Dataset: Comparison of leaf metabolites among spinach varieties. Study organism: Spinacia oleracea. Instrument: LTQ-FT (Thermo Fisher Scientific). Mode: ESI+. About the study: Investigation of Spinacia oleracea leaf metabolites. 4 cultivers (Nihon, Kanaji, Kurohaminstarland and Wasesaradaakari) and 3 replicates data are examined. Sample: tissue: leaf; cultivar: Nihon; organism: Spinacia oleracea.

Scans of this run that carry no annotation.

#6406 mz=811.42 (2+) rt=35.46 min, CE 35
666.27 | 9%
666.89 | 5%
680.24 | 46%
680.85 | 8%
681.45 | 4%
722.76 | 13%
723.50 | 6%
727.92 | 7%
736.33 | 14%
736.98 | 100%
737.98 | 9%
788.59 | 20%
793.62 | 12%
1066.42 | 8%
1164.71 | 7%
1165.57 | 20%
1166.60 | 5%
1222.53 | 9%

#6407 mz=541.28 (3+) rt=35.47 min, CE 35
491.29 | 13%
497.87 | 4%
509.67 | 9%
680.11 | 6%
736.47 | 100%

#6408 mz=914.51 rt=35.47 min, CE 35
612.39 | 49%
649.15 | 100%
752.43 | 45%
855.36 | 85%
868.18 | 91%
871.68 | 38%
896.53 | 45%

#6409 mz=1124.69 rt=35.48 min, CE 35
995.71 | 8%
1066.01 | 18%
1066.63 | 100%
1106.59 | 27%

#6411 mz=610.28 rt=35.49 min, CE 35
195.10 | 16%
196.21 | 8%
236.23 | 5%
365.19 | 9%
366.31 | 11%
368.20 | 8%
369.21 | 10%
397.22 | 58%
398.23 | 100%
436.27 | 8%
437.25 | 10%
448.21 | 65%
449.27 | 97%
577.33 | 6%
578.22 | 32%
592.01 | 5%
593.17 | 4%

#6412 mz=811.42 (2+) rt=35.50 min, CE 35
665.81 | 5%
666.45 | 11%
680.26 | 65%
681.03 | 14%
722.77 | 16%
723.39 | 4%
727.74 | 5%
728.51 | 4%
736.69 | 100%
737.37 | 37%
787.88 | 5%
788.67 | 17%
793.98 | 8%
1065.47 | 6%
1066.49 | 7%
1164.54 | 9%
1165.54 | 20%
1166.50 | 6%
1222.60 | 5%

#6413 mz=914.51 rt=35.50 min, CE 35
309.21 | 66%
553.20 | 58%
698.00 | 95%
703.23 | 99%
734.00 | 53%
798.66 | 100%
895.97 | 33%

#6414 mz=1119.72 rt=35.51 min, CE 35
561.05 | 68%
783.40 | 47%
860.39 | 100%
923.42 | 59%
948.79 | 62%

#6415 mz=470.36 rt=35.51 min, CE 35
143.04 | 16%
145.29 | 4%
197.35 | 7%
239.06 | 8%
247.27 | 5%
268.46 | 41%
280.23 | 5%
308.28 | 9%
314.87 | 9%
327.25 | 4%
340.24 | 8%
345.06 | 12%
346.30 | 6%
364.55 | 11%
365.45 | 14%
375.28 | 14%
379.86 | 6%
394.30 | 17%
406.51 | 29%
407.15 | 13%
407.89 | 16%
410.81 | 35%
414.23 | 6%
421.05 | 20%
423.04 | 16%
425.29 | 10%
426.37 | 24%
429.15 | 90%
438.90 | 12%
445.83 | 20%
446.45 | 11%
447.83 | 45%
449.73 | 6%
452.09 | 100%
453.12 | 22%
461.67 | 28%

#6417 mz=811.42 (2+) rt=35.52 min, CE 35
666.31 | 10%
666.92 | 5%
680.19 | 47%
680.91 | 14%
722.84 | 13%
723.64 | 4%
736.89 | 100%
788.26 | 13%
789.08 | 5%
793.60 | 8%
1066.45 | 7%
1164.63 | 9%
1165.55 | 15%
1222.52 | 7%

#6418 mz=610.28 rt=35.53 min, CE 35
195.09 | 15%
196.15 | 5%
236.18 | 7%
365.42 | 7%
366.24 | 13%
368.15 | 6%
369.19 | 10%
397.22 | 46%
398.21 | 100%
436.14 | 6%
437.11 | 13%
448.12 | 44%
449.14 | 85%
577.49 | 5%
578.26 | 33%
592.35 | 5%
593.34 | 4%

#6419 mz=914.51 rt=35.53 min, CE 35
352.08 | 40%
504.59 | 13%
752.48 | 75%
869.66 | 100%
